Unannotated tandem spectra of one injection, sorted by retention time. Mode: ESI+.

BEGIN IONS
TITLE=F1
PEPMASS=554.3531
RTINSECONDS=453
45.967 3
87.045 4
117.089 7
134.059 3
145.062 4
146.112 3
149.134 3
174.152 3
181.166 3
240.929 2
243.171 3
245.957 2
254.126 3
297.237 3
309.245 5
331.202 3
364.962 3
367.865 3
389.220 3
389.280 3
500.233 3
505.294 3
507.336 3
518.332 4
525.340 6
525.850 6
526.872 3
530.823 3
538.398 3
546.905 3
548.031 3
554.352 100
END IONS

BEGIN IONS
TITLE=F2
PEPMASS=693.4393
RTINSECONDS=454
123.046 5
130.100 6
131.070 5
135.078 5
175.166 6
186.128 6
190.038 5
201.087 5
212.240 5
233.182 6
246.066 6
267.039 5
273.096 5
305.207 7
335.157 6
343.223 5
347.212 5
363.235 5
385.211 5
392.353 5
403.268 5
431.334 5
442.273 5
485.729 5
487.993 5
541.933 5
568.215 5
628.396 9
657.427 43
657.925 28
658.431 16
659.043 5
660.404 5
664.432 5
683.669 5
693.440 100
END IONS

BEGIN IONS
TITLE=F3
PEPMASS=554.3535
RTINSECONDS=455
99.084 2
114.056 2
115.080 2
118.093 2
125.057 2
135.122 3
155.064 2
195.122 2
228.117 2
241.127 2
278.182 2
291.209 2
311.178 2
322.094 2
331.175 4
346.190 2
352.892 2
362.865 2
374.841 2
389.217 4
390.238 2
399.314 2
447.265 2
493.979 2
496.855 2
509.982 2
520.296 2
525.351 9
525.845 3
526.352 6
545.365 2
554.353 100
END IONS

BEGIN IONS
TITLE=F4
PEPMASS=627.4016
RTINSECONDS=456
107.090 4
117.090 3
131.071 14
145.098 3
175.148 3
179.069 3
201.096 3
218.810 3
235.166 3
237.106 3
252.163 3
277.211 3
278.136 3
283.201 3
301.148 3
325.215 3
326.308 3
330.042 3
351.213 4
356.096 3
383.221 3
420.809 3
424.279 4
426.846 3
545.357 3
547.911 3
567.368 6
591.389 39
591.890 27
592.391 12
612.506 3
623.367 3
624.032 4
624.378 10
625.482 3
627.400 100
END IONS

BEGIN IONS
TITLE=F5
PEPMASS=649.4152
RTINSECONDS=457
108.088 4
115.074 7
131.070 11
133.112 5
135.113 4
137.101 4
142.089 4
147.124 4
191.177 4
203.176 4
209.136 4
228.186 4
281.067 4
293.105 4
319.140 4
321.243 4
327.181 4
331.208 4
335.256 21
338.160 4
347.195 4
367.303 4
455.236 4
545.002 4
591.383 4
613.404 28
613.485 7
613.903 15
613.988 4
614.408 11
620.419 6
620.913 4
621.404 5
647.417 4
647.450 4
649.412 100
END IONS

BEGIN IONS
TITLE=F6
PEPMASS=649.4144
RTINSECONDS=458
87.049 2
99.078 2
117.092 2
173.134 2
335.117 3
335.257 100
336.260 10
337.263 6
347.162 3
405.209 2
433.333 2
473.341 2
565.348 2
613.399 5
613.904 7
614.407 3
614.912 3
620.404 5
620.914 4
647.432 5
649.416 84
END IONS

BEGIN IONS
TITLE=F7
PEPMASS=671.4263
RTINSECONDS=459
99.080 4
108.089 2
117.090 3
159.113 2
175.135 2
233.174 2
253.772 2
263.181 2
275.111 3
280.175 2
331.210 2
333.147 3
342.039 2
347.250 2
348.288 37
349.214 2
349.293 6
359.217 3
361.238 2
449.831 2
451.232 2
490.465 2
528.450 2
535.313 2
557.032 2
615.358 2
623.369 2
628.007 2
635.411 4
635.912 4
636.921 2
642.423 5
642.926 6
661.952 2
664.542 2
671.425 100
END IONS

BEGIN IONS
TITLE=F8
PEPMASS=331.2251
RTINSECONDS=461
46.967 15
72.939 11
95.085 15
105.073 16
107.084 11
109.028 12
113.938 12
118.940 11
124.085 13
133.103 12
153.086 11
155.005 15
159.113 12
161.103 11
165.113 11
187.038 12
188.959 13
196.212 11
196.923 15
209.023 11
209.815 12
216.996 11
228.051 11
230.972 16
256.013 13
256.939 12
258.164 11
269.197 13
294.983 14
301.330 11
303.186 21
320.214 11
329.134 11
329.243 21
329.302 11
331.224 100
END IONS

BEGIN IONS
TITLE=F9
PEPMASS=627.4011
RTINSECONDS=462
79.065 1
109.099 1
115.074 1
117.091 1
125.099 1
175.136 3
214.046 1
243.221 1
277.205 1
301.147 2
313.189 1
317.178 2
331.226 2
348.288 3
357.209 1
361.184 2
420.226 1
477.266 2
494.952 1
535.308 1
567.358 1
581.413 1
591.387 2
593.359 1
594.359 1
598.397 5
598.899 4
599.385 1
624.046 1
625.220 1
625.697 1
627.400 100
END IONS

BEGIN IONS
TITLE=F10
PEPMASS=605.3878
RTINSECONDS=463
98.105 1
103.038 1
107.071 1
117.091 2
165.090 1
169.056 1
222.911 1
262.195 1
291.241 1
314.202 1
317.155 3
324.199 1
325.213 1
327.231 1
331.224 3
332.215 2
335.197 1
375.201 2
433.246 1
435.747 1
475.254 1
491.284 1
526.349 1
538.339 1
569.385 1
569.874 1
576.383 6
576.886 3
577.388 1
597.997 1
605.388 100
END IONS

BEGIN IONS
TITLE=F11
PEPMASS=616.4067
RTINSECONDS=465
87.049 14
119.070 13
140.089 13
156.106 13
162.998 14
181.070 15
193.151 14
199.015 15
200.026 14
205.110 23
211.118 16
245.075 14
255.155 16
280.231 15
301.142 33
305.245 31
309.263 13
331.224 100
332.238 18
335.256 15
336.264 17
337.102 19
339.279 13
361.184 16
419.221 34
428.079 15
440.490 14
467.309 15
475.241 22
502.963 15
535.314 27
554.341 13
593.348 31
594.356 18
613.373 27
614.868 21
END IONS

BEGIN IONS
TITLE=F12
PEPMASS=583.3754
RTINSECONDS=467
108.090 2
109.101 3
115.071 2
117.090 2
124.118 2
131.069 4
147.058 3
171.112 2
182.130 2
192.060 2
199.018 2
214.086 2
235.078 2
275.117 2
301.140 2
315.200 2
321.239 2
329.104 2
335.252 2
369.171 2
390.206 2
431.243 2
447.249 2
477.315 2
505.294 2
516.350 3
547.366 3
547.865 3
553.396 2
554.377 7
554.869 5
555.372 3
558.015 2
567.136 2
580.350 3
583.375 100
END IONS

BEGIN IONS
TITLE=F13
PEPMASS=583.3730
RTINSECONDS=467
95.084 2
108.088 3
117.089 3
142.939 2
146.062 3
174.092 2
201.158 2
227.112 2
297.162 2
301.140 3
307.216 2
331.221 2
374.234 2
389.218 4
419.257 2
422.344 2
426.049 2
429.278 2
448.265 2
484.753 2
505.296 2
528.015 2
528.338 2
528.710 2
544.519 2
545.353 2
547.368 3
548.362 3
554.371 6
554.868 14
555.388 3
563.348 2
580.346 2
583.374 100
END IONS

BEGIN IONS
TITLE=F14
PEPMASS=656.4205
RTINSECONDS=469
79.066 8
115.078 6
117.072 6
131.067 5
141.089 5
155.102 6
184.124 5
185.118 5
189.108 5
192.058 5
194.049 5
233.169 5
237.189 5
251.084 6
271.207 5
301.144 7
313.195 8
331.270 5
332.228 7
335.252 8
381.238 5
389.398 5
502.307 5
596.717 5
620.292 6
620.410 33
620.502 5
620.910 44
620.984 5
627.344 5
627.379 5
627.425 8
649.327 8
652.894 5
653.485 5
656.421 100
END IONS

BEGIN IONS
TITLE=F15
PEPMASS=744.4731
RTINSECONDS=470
80.914 3
86.094 3
87.045 6
108.082 3
116.070 3
117.089 5
120.082 5
175.138 6
177.115 3
180.124 3
188.097 3
202.103 3
204.155 3
220.067 3
221.133 3
225.978 3
313.193 5
315.193 3
335.187 3
353.183 3
361.851 3
371.213 3
374.737 3
389.247 5
391.244 3
451.272 3
456.148 3
460.360 5
470.202 3
489.316 3
542.785 3
708.457 3
711.490 3
715.472 8
716.984 3
744.473 100
END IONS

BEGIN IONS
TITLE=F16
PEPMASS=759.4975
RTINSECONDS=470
87.045 2
89.059 2
108.084 7
117.092 2
175.130 3
181.126 2
186.120 5
195.141 2
215.146 2
233.174 2
247.137 2
285.130 2
309.148 3
351.165 2
357.177 2
407.231 2
450.214 2
487.325 2
488.318 2
509.251 3
509.300 2
555.718 2
562.760 2
618.422 2
621.413 2
664.423 3
670.453 3
670.971 3
671.411 2
699.457 2
717.449 2
743.467 2
756.466 3
756.971 2
757.979 2
759.498 100
END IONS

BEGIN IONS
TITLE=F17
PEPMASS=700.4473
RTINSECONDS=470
108.084 4
115.078 2
119.097 2
121.109 2
137.107 3
141.091 2
155.107 2
160.060 2
165.091 3
177.111 2
179.103 2
185.131 2
186.120 2
216.028 2
231.147 2
233.177 2
234.182 3
275.117 2
279.237 2
307.253 2
313.199 4
331.224 2
341.211 2
371.248 3
391.201 2
399.259 2
405.231 2
448.314 2
477.280 2
599.873 2
644.443 2
664.432 3
671.436 3
671.945 3
673.906 2
700.447 100
END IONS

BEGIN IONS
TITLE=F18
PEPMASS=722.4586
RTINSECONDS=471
105.042 2
108.090 2
109.066 2
117.091 2
124.083 2
133.082 3
147.102 2
167.100 2
175.130 4
215.149 2
233.169 2
245.050 2
255.240 2
263.045 2
267.159 2
319.168 2
332.223 2
378.328 3
389.245 3
392.774 2
407.238 2
432.139 2
435.221 3
447.301 2
487.290 2
664.751 2
680.678 2
685.454 2
686.445 2
687.395 2
687.917 2
693.448 5
693.955 5
719.437 2
720.010 2
722.459 100
END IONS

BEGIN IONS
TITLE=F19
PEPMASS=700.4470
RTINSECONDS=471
108.084 3
117.089 2
133.081 1
136.986 1
137.103 2
149.073 1
171.120 2
175.133 2
186.121 1
206.148 1
247.246 1
259.139 1
303.174 1
333.150 3
371.243 2
390.061 1
449.232 2
483.288 1
507.268 2
574.902 1
591.696 1
621.437 2
623.357 2
647.383 1
664.435 1
664.933 2
671.434 3
671.938 4
672.455 2
677.595 2
679.473 2
681.403 1
692.821 1
696.904 2
697.864 2
700.446 100
END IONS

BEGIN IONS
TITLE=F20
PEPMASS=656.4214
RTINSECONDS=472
99.082 2
103.038 2
108.086 2
109.084 2
117.089 5
131.075 2
193.120 3
212.072 2
239.155 2
260.912 2
300.292 2
331.224 3
349.264 2
360.234 2
361.186 5
362.440 2
378.333 3
419.225 2
425.204 2
453.294 2
460.265 2
494.501 2
559.675 2
562.373 2
563.373 2
581.571 2
596.062 2
596.846 2
611.541 2
614.396 2
620.406 6
620.907 3
627.414 5
627.920 3
643.973 2
656.420 100
END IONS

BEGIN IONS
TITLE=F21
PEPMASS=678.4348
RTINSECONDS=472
87.045 1
97.066 2
108.085 1
115.073 1
116.063 1
117.089 2
124.074 1
157.122 2
163.093 1
175.129 2
231.086 2
233.176 1
255.157 1
307.176 1
321.217 1
339.224 1
351.250 3
352.248 1
389.242 1
510.920 1
521.297 1
595.353 1
611.379 1
642.416 3
642.931 1
643.417 1
649.428 3
649.565 1
649.930 4
650.432 2
662.830 1
675.460 1
676.147 2
676.707 1
678.434 100
END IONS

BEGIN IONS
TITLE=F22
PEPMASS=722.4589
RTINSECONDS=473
87.043 3
99.085 4
103.039 3
108.088 3
117.090 8
131.067 4
137.133 2
138.140 3
144.072 4
167.074 3
177.058 3
177.106 3
195.119 3
208.067 3
255.148 4
269.151 4
315.051 3
327.229 4
337.187 3
373.230 3
377.178 3
435.213 4
471.344 3
483.296 3
491.821 3
562.345 3
581.350 3
654.494 3
679.921 3
686.923 3
687.459 4
690.401 3
693.460 7
700.445 3
720.933 3
722.460 100
END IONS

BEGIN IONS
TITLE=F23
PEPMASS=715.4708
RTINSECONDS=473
97.062 2
117.088 2
155.057 2
157.101 2
157.120 2
166.094 2
173.112 2
175.130 4
184.067 2
195.100 2
195.149 2
206.142 2
226.959 2
233.170 3
256.127 2
327.223 2
338.068 2
363.304 2
364.206 2
388.264 2
447.287 2
476.663 2
530.475 2
564.350 2
678.465 2
679.432 3
686.187 2
705.177 2
711.440 2
712.439 6
712.957 2
713.441 2
715.470 100
END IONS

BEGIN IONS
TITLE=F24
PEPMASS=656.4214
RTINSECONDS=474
87.047 1
114.027 1
117.092 1
140.072 1
163.094 1
175.136 2
233.183 1
234.173 1
238.108 1
303.140 2
305.161 1
311.968 1
313.197 1
327.226 1
331.211 1
351.258 1
361.182 1
378.327 1
419.224 2
477.268 1
535.301 1
596.062 1
620.427 2
627.417 2
627.922 2
628.423 2
628.563 1
628.949 1
651.396 1
656.420 100
END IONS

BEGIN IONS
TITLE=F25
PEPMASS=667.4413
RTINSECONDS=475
103.039 42
111.114 29
117.091 100
147.065 53
175.136 32
209.112 34
289.124 41
313.196 30
335.251 31
337.102 35
345.155 29
347.165 57
357.239 33
377.393 25
405.208 76
445.280 24
447.297 53
463.247 83
521.295 70
522.302 33
523.291 29
579.337 55
580.334 27
610.740 27
637.375 48
638.367 24
663.936 27
664.018 24
664.418 58
664.906 52
665.400 33
665.494 48
END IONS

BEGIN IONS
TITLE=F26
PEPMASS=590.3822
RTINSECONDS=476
107.088 4
144.077 4
162.144 5
164.920 4
179.138 4
186.123 4
193.116 4
201.093 5
222.062 4
265.916 5
311.259 4
317.202 4
331.209 4
367.278 4
371.233 7
402.175 4
409.346 6
411.358 11
450.341 4
499.277 4
525.851 4
532.674 4
533.023 7
533.685 4
554.369 69
554.872 51
555.020 4
555.372 21
555.462 4
555.878 8
556.374 6
562.024 4
574.583 4
576.261 4
590.382 100
END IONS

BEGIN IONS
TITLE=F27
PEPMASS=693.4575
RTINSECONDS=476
87.047 4
108.086 5
117.089 6
139.114 4
144.075 4
149.139 4
180.893 4
219.171 4
240.918 6
241.188 4
285.084 4
306.243 4
319.168 6
339.227 4
379.226 4
397.738 4
404.851 6
462.277 5
624.360 4
626.388 4
627.443 4
633.863 4
642.350 5
649.033 7
654.428 4
656.416 11
656.914 13
657.420 6
662.165 4
689.896 5
689.929 5
690.431 4
691.440 5
691.460 4
691.948 5
693.455 100
END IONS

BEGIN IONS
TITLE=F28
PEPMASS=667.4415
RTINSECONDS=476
99.082 32
117.091 60
132.075 32
151.081 30
165.092 30
175.131 54
179.026 28
271.154 28
278.722 32
305.238 30
347.168 56
356.091 42
361.215 28
361.301 43
391.251 26
405.209 77
425.163 28
429.280 30
461.230 29
463.252 37
473.241 28
499.069 32
579.340 45
583.720 29
614.898 26
628.395 39
634.412 100
655.501 29
664.398 53
665.424 32
665.493 27
END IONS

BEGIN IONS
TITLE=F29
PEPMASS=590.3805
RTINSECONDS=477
108.090 5
163.104 4
163.151 7
174.092 4
177.164 4
189.052 4
210.103 4
260.180 4
291.239 4
315.189 4
351.214 4
411.363 22
419.244 4
430.302 4
478.193 4
483.231 5
505.123 5
525.354 4
525.847 4
532.673 9
553.251 5
554.370 55
554.874 24
555.367 26
555.866 7
583.386 4
584.566 4
587.781 4
590.382 100
END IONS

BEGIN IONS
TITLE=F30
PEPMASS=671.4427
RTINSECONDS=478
89.060 3
91.016 3
102.097 3
103.076 3
107.088 3
108.086 3
117.089 3
133.085 3
156.041 3
227.139 3
230.063 4
260.020 3
305.141 3
327.225 3
331.159 3
333.151 3
333.195 3
371.178 3
421.331 3
487.365 3
535.312 3
538.781 3
576.787 3
582.319 3
609.022 3
631.414 3
634.408 15
634.905 19
635.409 7
635.910 5
640.603 3
656.097 3
667.913 3
668.415 3
671.442 100
END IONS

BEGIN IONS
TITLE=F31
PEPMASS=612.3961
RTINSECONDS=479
79.065 3
87.046 2
97.064 3
99.082 3
117.091 6
157.125 5
165.099 3
173.136 2
175.131 2
184.070 2
194.087 3
215.152 2
295.225 4
309.228 3
312.945 2
321.225 3
361.178 3
371.250 2
448.269 6
487.326 2
498.763 3
547.543 2
552.056 2
552.368 4
552.695 2
554.360 2
574.382 2
583.394 10
583.904 6
584.394 4
586.168 3
589.692 3
604.400 2
605.236 3
610.701 2
612.394 100
END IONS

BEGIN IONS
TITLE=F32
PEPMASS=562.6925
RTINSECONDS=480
95.089 22
115.076 16
117.090 24
124.083 16
146.110 16
151.146 15
155.027 15
157.099 15
157.128 18
174.042 15
176.149 15
182.034 15
183.076 15
187.087 18
232.127 16
233.113 16
252.036 15
277.096 15
313.093 16
343.816 15
371.249 16
373.238 15
389.242 19
423.092 16
449.299 15
467.309 15
525.356 91
525.854 71
525.957 17
526.357 35
527.368 17
543.146 17
560.370 19
560.692 17
561.017 26
562.691 100
END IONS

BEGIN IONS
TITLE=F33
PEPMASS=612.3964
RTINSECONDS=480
83.946 1
108.084 1
117.056 1
117.091 1
175.127 1
215.161 1
234.182 1
263.126 1
273.132 1
308.260 1
313.184 1
330.132 1
331.179 2
334.252 1
343.222 2
371.246 2
389.211 1
393.247 1
447.253 2
487.351 1
491.400 1
503.320 2
520.160 1
556.694 1
563.350 1
574.390 1
576.387 2
576.893 2
577.885 1
583.388 9
583.897 5
584.392 3
593.409 1
612.395 100
END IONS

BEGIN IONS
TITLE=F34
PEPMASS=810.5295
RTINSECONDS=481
87.049 4
97.064 3
108.119 4
115.071 3
117.089 4
157.105 3
173.084 3
175.131 3
176.131 4
186.128 4
204.152 4
208.162 3
221.142 3
233.175 8
238.175 4
305.197 3
345.229 3
387.262 4
403.312 3
447.285 5
472.290 4
475.263 3
521.235 3
563.151 4
626.269 3
627.035 4
723.487 3
744.957 3
750.192 4
788.388 3
806.535 4
807.475 3
808.520 6
808.933 4
808.993 5
810.529 100
END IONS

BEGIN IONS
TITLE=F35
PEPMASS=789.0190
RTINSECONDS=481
103.041 3
117.059 3
117.089 3
120.989 3
133.087 5
146.088 3
157.122 3
166.089 4
175.124 3
177.115 5
185.131 3
188.105 3
215.140 3
333.228 4
336.235 3
351.202 3
375.130 3
397.901 3
463.334 3
472.726 3
482.877 3
484.810 3
485.099 3
523.257 5
683.409 4
698.469 3
699.483 4
699.977 7
718.432 3
730.439 6
751.439 4
781.543 3
785.493 4
785.970 5
787.483 4
789.019 100
END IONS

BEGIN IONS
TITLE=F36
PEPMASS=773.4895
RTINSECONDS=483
108.085 3
115.074 4
117.090 8
118.097 3
133.083 5
135.112 3
144.083 3
155.044 3
263.244 3
266.099 3
291.222 3
306.168 3
307.227 3
325.203 4
333.250 4
334.232 3
341.213 3
371.234 4
389.207 5
390.259 3
391.182 3
396.227 3
421.205 3
425.239 3
446.356 3
457.322 3
483.054 3
567.327 5
634.887 3
692.450 3
722.975 3
728.464 3
744.492 7
745.478 3
771.460 3
773.491 100
END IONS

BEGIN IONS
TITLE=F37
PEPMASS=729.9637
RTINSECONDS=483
87.043 2
103.039 2
108.085 4
117.089 7
117.105 2
128.954 2
131.067 2
133.085 3
137.107 4
157.120 2
175.132 2
186.127 3
233.170 3
306.280 2
333.145 4
341.206 2
353.244 3
391.192 2
429.283 3
439.062 2
449.234 3
449.304 2
487.328 2
513.771 2
537.395 2
616.054 2
670.773 3
671.561 2
700.458 5
721.960 2
722.414 2
724.634 2
726.475 2
728.412 3
728.454 4
729.964 100
END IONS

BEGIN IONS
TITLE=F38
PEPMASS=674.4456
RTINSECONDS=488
103.038 53
117.091 69
118.093 47
147.064 39
157.116 29
175.089 36
175.132 49
205.105 49
289.195 24
313.199 33
327.224 42
331.204 58
351.227 26
361.178 83
362.184 34
373.309 25
401.213 28
419.223 56
421.223 25
447.297 33
475.242 50
477.267 66
533.289 23
535.307 86
536.298 26
579.338 23
593.345 71
649.377 33
651.386 100
652.390 51
653.391 45
670.917 35
671.399 35
671.434 47
671.915 33
END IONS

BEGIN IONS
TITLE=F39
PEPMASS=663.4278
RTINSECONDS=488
83.083 1
87.044 1
89.050 1
99.081 1
108.086 1
115.074 1
117.091 2
157.126 1
175.136 3
186.128 1
233.174 1
255.156 1
313.198 1
317.159 3
325.209 1
326.212 1
335.166 1
337.272 1
375.197 1
389.247 1
405.246 1
447.289 1
487.337 1
491.283 1
505.343 1
550.313 1
607.377 1
634.429 3
634.925 3
635.432 1
661.459 1
663.428 100
END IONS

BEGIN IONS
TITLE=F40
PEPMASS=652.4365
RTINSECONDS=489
103.039 62
117.091 38
161.078 17
175.136 17
255.153 16
273.168 23
313.199 17
317.158 34
325.205 17
331.210 15
337.270 72
338.272 27
357.189 20
360.169 18
371.204 19
375.197 100
376.207 21
389.255 17
415.228 15
419.260 15
431.227 20
433.239 65
460.965 18
491.280 49
492.282 18
503.316 16
531.306 17
549.317 46
550.324 36
605.344 18
607.366 53
607.440 16
608.369 15
619.896 38
END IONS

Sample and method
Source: Mus musculus
Mass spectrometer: maXis
Time: day of treatment: d4
Treatment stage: Treatment
Material: feces
Treatment: 2FL in drinking water
Method: C18 reverse phase, positive ESI LC-MS/MS
Repository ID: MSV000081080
